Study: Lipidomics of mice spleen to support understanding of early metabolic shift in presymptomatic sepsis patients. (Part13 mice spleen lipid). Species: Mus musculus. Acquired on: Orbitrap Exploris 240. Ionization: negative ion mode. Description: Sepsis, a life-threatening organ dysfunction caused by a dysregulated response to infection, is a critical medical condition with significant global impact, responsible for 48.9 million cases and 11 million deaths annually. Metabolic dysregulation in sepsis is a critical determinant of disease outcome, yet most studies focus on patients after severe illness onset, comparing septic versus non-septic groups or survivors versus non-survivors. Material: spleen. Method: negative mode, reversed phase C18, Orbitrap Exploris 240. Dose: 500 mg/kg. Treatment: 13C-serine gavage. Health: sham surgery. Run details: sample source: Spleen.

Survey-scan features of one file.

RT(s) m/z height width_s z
134 557.059 2.5e6 3 1
136 671.099 5.9e6 4 1
137 447.064 1.6e6 5 1
138 653.079 1.5e6 4 1
141 577.085 2.6e7 5 1
141 202.079 6.2e6 5 1
142 461.116 2.0e8 4 1
142 507.121 9.8e7 5 1
142 497.093 1.6e7 5 1
142 585.981 1.4e7 5 1
142 465.110 5.0e6 4 1
142 976.150 4.9e6 4 1
142 923.238 4.2e6 4 -
142 924.239 4.0e6 4 1
142 589.975 3.9e6 5 1
142 606.038 3.2e6 6 1
142 203.087 2.0e6 5 -
142 501.087 2.0e6 5 1
142 389.076 1.9e6 7 1
142 596.009 1.1e7 7 1
142 575.109 3.8e6 7 1
145 671.099 2.8e6 4 1
145 717.105 1.7e6 3 1
145 623.090 5.7e6 5 1
145 642.015 2.2e6 5 1
146 631.986 2.6e6 4 1
146 651.103 1.6e6 5 1
159 206.973 2.1e6 29 1
174 736.016 6.5e6 9 1
174 735.019 3.8e6 9 -
174 748.043 1.6e6 8 1
174 728.121 3.9e6 8 1
175 1272.225 4.1e6 7 1
175 1289.276 2.1e6 7 1
175 756.075 1.6e6 9 1
176 313.078 9.4e7 5 1
176 655.159 4.5e7 5 1
176 239.060 1.6e7 5 -
176 387.097 7.9e6 5 1
176 297.047 7.8e6 5 -
176 645.130 5.7e6 6 1
176 202.079 4.1e6 6 1
176 1310.201 3.7e6 7 1
176 241.056 1.9e6 5 -
176 298.047 1.5e6 5 -
176 223.028 8.1e6 5 -
176 681.156 2.3e6 5 1
176 240.059 2.0e6 5 1
177 1308.202 2.2e6 7 1
178 725.122 2.2e7 8 1
178 734.018 6.5e6 9 -
179 744.047 7.1e6 8 1
179 754.076 3.4e6 9 1
181 595.101 5.2e6 4 1
181 482.166 3.1e6 4 1
187 518.142 2.2e6 2 1
187 482.166 3.0e6 3 1
187 595.101 2.9e6 3 1
187 223.028 2.0e6 4 -
188 473.270 2.9e6 6 1
188 745.118 1.5e6 3 1
189 723.595 1.7e7 4 1
189 722.598 4.0e6 4 -
189 393.277 2.2e6 3 1
189 311.169 2.0e6 5 1
189 325.184 2.0e6 5 1
191 671.099 4.8e6 4 1
191 583.138 1.9e6 8 1
192 641.107 6.4e6 3 1
192 482.166 4.2e6 3 1
192 373.045 2.1e6 9 1
193 518.143 2.7e6 3 1
193 206.973 2.0e6 18 -
194 665.137 1.8e6 3 1
194 521.083 1.8e7 4 1
194 581.140 5.4e6 9 1
194 725.125 5.1e6 5 1
194 647.109 4.8e6 3 1
194 700.020 2.6e6 4 1
194 710.050 1.5e6 3 1
195 611.133 6.6e6 3 1
195 681.096 2.4e6 3 1
195 657.137 2.0e6 3 1
196 445.084 8.5e7 3 1
196 651.103 1.9e7 5 1
196 535.135 8.2e6 4 1
196 680.057 7.4e6 5 1
196 571.111 6.6e6 4 1
196 202.079 3.1e6 5 1
196 449.079 1.9e6 3 1
196 670.028 1.5e7 4 1
196 659.999 8.3e6 4 1
196 663.995 2.7e6 4 1
208 521.082 4.8e7 3 1
208 611.133 1.4e7 3 1
208 727.098 1.2e7 5 1
208 746.026 1.0e7 5 1
208 725.125 9.6e6 5 1
208 647.109 5.3e6 4 1
208 756.054 4.5e6 5 1
208 674.128 3.9e6 4 1
208 739.992 3.8e6 5 1
208 657.138 3.3e6 4 1
208 567.088 3.0e6 3 1
208 202.079 2.6e6 4 1
208 671.098 2.5e6 3 -
208 1276.184 2.4e6 3 1
208 672.100 1.8e6 3 1
208 735.997 8.4e6 5 1
223 829.096 1.7e6 8 1
224 799.141 1.4e7 8 1
224 1420.263 2.6e6 5 1
224 1437.315 1.9e6 5 -
225 729.177 1.4e8 3 1
225 313.078 7.1e7 4 1
225 239.060 4.7e7 4 -
225 387.097 3.1e7 4 1
225 223.028 1.8e7 4 -
225 719.149 1.0e7 5 1
225 202.079 6.0e6 5 1
225 240.058 5.9e6 3 1
225 297.047 5.9e6 4 1
225 241.056 4.5e6 4 -
225 755.174 3.6e6 5 1
225 1438.316 2.8e6 5 1
225 224.027 2.7e6 5 -
225 1456.241 2.3e6 6 1
225 828.095 2.5e6 8 -
225 203.087 2.0e6 5 -
225 225.025 2.0e6 4 -
226 447.064 2.2e6 5 1
227 519.103 1.2e7 5 1
227 357.013 1.5e6 5 1
227 669.120 1.5e6 3 -
229 808.037 5.4e6 11 1
229 818.065 4.7e6 10 1
229 725.121 1.5e6 5 1
233 774.039 2.0e6 3 1
233 755.114 1.8e6 3 1
233 784.068 1.7e6 4 1
234 595.101 3.2e6 5 1
236 206.973 1.9e6 54 1
237 715.125 1.9e6 4 1
242 803.104 1.8e6 3 1
242 444.106 1.7e6 5 1
242 595.101 2.5e7 4 1
242 641.107 1.6e6 4 1
242 731.066 1.5e6 4 1
243 721.127 2.0e6 5 1
246 799.142 3.9e6 7 -
247 818.065 3.2e6 4 1
247 810.034 1.8e6 5 1
247 808.036 1.5e6 5 1
247 828.094 1.5e6 4 1
249 817.502 2.0e6 5 1
250 739.156 4.8e6 4 1
250 748.052 3.1e6 5 1
250 758.080 2.5e6 4 1
258 793.502 2.7e6 5 1
263 916.007 3.1e6 7 1
263 914.009 2.6e6 7 1
263 905.113 2.4e6 7 1
265 803.105 1.6e6 6 -
265 743.139 2.3e7 6 1
265 671.099 8.1e6 8 1
265 850.037 2.4e6 9 1
265 831.113 2.1e6 8 1
265 202.079 1.6e6 10 1
266 769.502 2.3e6 5 1
267 727.101 1.7e6 5 1
267 755.096 9.4e6 5 1
267 784.049 1.6e6 5 1
268 763.992 6.2e6 5 1
268 774.021 4.6e6 5 1
268 767.988 2.9e6 5 1
268 755.961 1.8e6 5 1
271 564.344 1.6e6 5 1
283 892.084 4.3e6 12 1
284 875.158 7.4e6 10 -
284 903.115 1.6e6 10 -
285 203.087 1.9e6 5 -
285 877.157 1.8e6 10 1
286 803.196 1.6e8 5 1
286 239.060 1.3e8 5 -
286 313.078 2.4e7 5 1
286 240.059 1.7e7 5 1
286 387.097 1.6e7 5 1
286 241.056 1.4e7 5 -
286 202.079 8.1e6 5 1
286 224.027 6.2e6 5 1
286 829.193 3.4e6 6 1
286 821.187 1.8e6 7 1
287 223.028 4.9e7 5 -
287 793.168 1.0e7 7 1
287 225.025 5.1e6 5 -
287 297.047 2.3e6 5 1
287 820.186 2.1e6 8 -
287 876.158 3.9e6 10 -
288 873.159 1.3e7 10 1
288 904.112 1.6e6 10 -
288 902.113 2.1e6 10 -
290 884.053 5.6e6 13 1
290 882.055 4.8e6 14 1
290 895.082 2.3e6 12 1
296 789.144 2.7e7 5 1
296 743.139 1.6e7 5 1
296 905.978 1.5e6 5 1
296 671.099 1.7e7 5 1
296 916.006 5.0e6 5 1
296 905.113 4.8e6 5 1
296 914.009 4.1e6 5 1
296 924.037 2.6e6 5 1
308 714.054 6.1e6 7 1
308 724.083 3.8e6 6 1
308 706.023 3.3e6 8 1
309 563.130 1.7e6 5 1
310 695.130 6.6e6 7 1
310 795.517 2.0e6 5 1
311 704.026 3.3e6 8 1
311 789.144 2.7e6 5 1
318 779.115 8.9e6 6 1
318 870.001 8.2e6 6 1
318 806.134 7.4e6 7 1
318 868.003 7.1e6 5 1
318 202.079 3.0e6 5 1
319 743.139 8.4e7 5 1
319 878.032 9.5e6 7 1
319 857.131 7.6e6 7 1
319 859.109 7.2e6 6 1
319 888.061 2.8e6 7 1
319 789.144 2.7e6 5 1
321 771.517 2.5e6 6 1
326 813.174 5.5e6 5 1
326 893.155 4.4e6 5 1
326 822.070 4.3e6 6 1
326 832.099 2.6e6 6 1
326 814.040 2.1e6 5 1
326 812.042 1.6e6 5 1
332 857.518 2.9e6 5 1
333 878.032 6.5e6 5 1
333 888.061 2.7e6 5 1
334 743.139 1.4e7 5 1
334 859.105 5.7e6 5 1
334 870.001 4.2e6 6 1
334 868.003 3.5e6 6 1
334 857.132 2.7e6 6 1
334 779.115 2.1e6 5 1
334 806.135 1.7e6 5 1
340 1028.049 1.5e6 7 1
341 894.156 2.4e6 7 1
341 1009.126 1.5e6 6 1
342 883.533 2.3e6 7 1
345 743.139 1.6e6 6 1
347 206.973 2.2e6 70 -
350 1028.049 2.7e6 7 1
350 1009.126 2.4e6 7 1
350 803.105 2.1e6 7 -
351 893.155 6.1e6 7 1
351 804.106 1.8e6 8 1
351 1020.018 1.7e6 6 1
353 769.148 2.3e6 6 1
353 778.044 1.9e6 6 1
358 878.032 8.2e6 6 1
358 888.061 3.9e6 4 1
359 789.144 1.3e7 6 1
359 743.139 1.2e7 6 1
359 870.001 6.7e6 6 1
359 806.135 2.0e6 6 1
359 868.003 6.0e6 6 1
359 859.104 5.6e6 6 1
359 857.131 5.4e6 7 1
359 779.115 4.3e6 6 1
364 856.040 2.5e6 3 1
364 854.042 2.1e6 4 1
365 797.165 4.7e6 5 1
365 845.146 3.1e6 4 1
365 864.070 1.9e6 3 1
365 746.169 1.9e6 4 1
365 719.149 1.8e6 5 1
367 850.560 4.1e6 7 1
367 966.103 4.0e6 12 1
367 729.178 7.5e7 5 1
367 521.082 1.1e7 5 1
367 611.133 6.9e6 5 1
367 593.122 2.5e6 5 1
368 948.178 8.2e6 12 -
368 950.177 4.2e6 12 -
368 976.133 2.2e6 11 -
368 978.131 1.6e6 12 1
369 202.079 4.7e6 8 1
369 894.205 3.0e6 8 1
370 867.186 9.7e6 8 1
370 387.097 3.8e6 6 1
370 877.215 1.5e8 6 1
370 239.060 9.0e7 6 -
370 313.078 3.9e7 6 1
370 223.028 3.8e7 6 -
370 240.058 1.2e7 6 1
370 241.056 9.2e6 6 -
370 949.177 7.7e6 12 -
370 224.027 5.0e6 6 1
370 297.047 3.6e6 6 1
370 225.025 3.4e6 6 -
370 903.211 2.7e6 7 1
370 203.087 1.7e6 8 -
371 947.178 1.0e7 12 -
371 893.154 3.8e6 6 1
371 951.176 2.3e6 12 -
371 977.133 1.9e6 11 -
371 939.161 1.9e6 6 1
371 961.070 1.8e6 13 -
374 956.073 3.7e6 14 1
374 958.072 5.2e6 13 1
378 818.065 1.3e7 7 1
378 799.142 9.5e6 7 1
378 810.034 9.5e6 7 1
378 808.037 8.3e6 7 1
378 828.094 6.7e6 3 1
379 729.177 1.1e8 7 1
379 593.122 4.5e7 7 1
379 683.172 2.0e7 7 1
379 797.165 9.8e6 9 1
379 746.167 5.7e6 8 1
379 521.082 3.8e6 7 1
379 611.132 2.6e6 6 1
380 719.149 1.6e7 8 1
382 817.157 3.3e6 6 1
382 826.559 2.6e6 7 1
382 727.107 1.7e6 7 1
382 893.155 1.5e6 6 1
387 206.973 1.6e6 10 -
391 810.034 1.1e7 7 1
392 818.065 1.9e7 8 1
392 799.138 1.9e7 8 1
392 719.149 1.6e7 8 1
392 808.037 9.6e6 6 1
392 729.177 7.8e6 8 1
392 797.165 7.5e6 10 -
393 746.168 7.7e6 8 1
393 762.507 2.1e6 6 1
393 521.082 3.1e6 7 -
393 755.174 2.3e6 7 1
393 773.068 2.0e6 6 1
394 593.122 4.6e8 7 1
394 683.172 7.6e7 7 1
394 639.127 1.4e7 7 1
394 721.147 1.3e7 7 1
394 798.165 6.0e6 10 -
394 203.087 2.2e6 8 -
394 803.139 2.0e6 7 -
394 522.082 1.8e6 6 -
394 661.109 1.7e6 6 -
395 202.079 8.0e6 8 1
395 740.546 2.2e6 6 1
395 724.144 1.7e6 7 -
396 828.094 1.2e7 9 1
398 893.155 3.8e6 20 1
400 546.189 7.5e6 6 1
400 556.218 3.1e6 6 1
400 550.183 2.3e6 6 1
400 600.225 1.6e6 5 1
401 206.973 7.3e6 12 1
401 591.329 1.7e6 5 1
404 939.161 2.4e6 6 1
406 747.565 9.4e6 7 1
406 817.157 2.5e6 6 1
409 850.559 5.1e6 7 1
412 1007.148 1.6e6 11 1
414 750.529 2.4e6 9 1
424 834.528 5.7e6 8 1
430 776.544 4.6e6 10 1
430 898.087 3.6e6 6 1
430 896.089 3.2e6 6 1
431 887.193 6.1e6 7 1
431 906.118 3.0e6 8 1
437 885.549 2.2e7 7 1
440 826.560 2.9e7 9 1
440 762.507 6.7e6 9 1
441 894.547 2.0e6 9 1
450 932.105 1.0e7 6 1
450 922.077 4.4e6 5 1
451 896.186 4.2e6 8 1
451 903.153 4.2e6 7 1
452 947.181 7.7e6 9 1
453 743.139 1.1e8 8 1
453 869.165 8.5e6 9 1
453 816.179 2.3e6 7 -
454 833.189 9.9e6 8 1
454 852.575 7.6e6 10 1
454 789.144 6.3e6 7 1
454 788.523 4.9e6 9 1
454 815.178 2.4e6 8 -
454 810.528 9.4e6 8 1
454 817.155 5.1e6 7 1
454 727.108 2.9e6 8 1
454 202.079 2.6e6 12 1
456 803.196 5.4e6 7 1
458 802.560 2.5e7 10 1
459 595.101 1.1e7 7 1
459 713.146 2.9e6 7 1
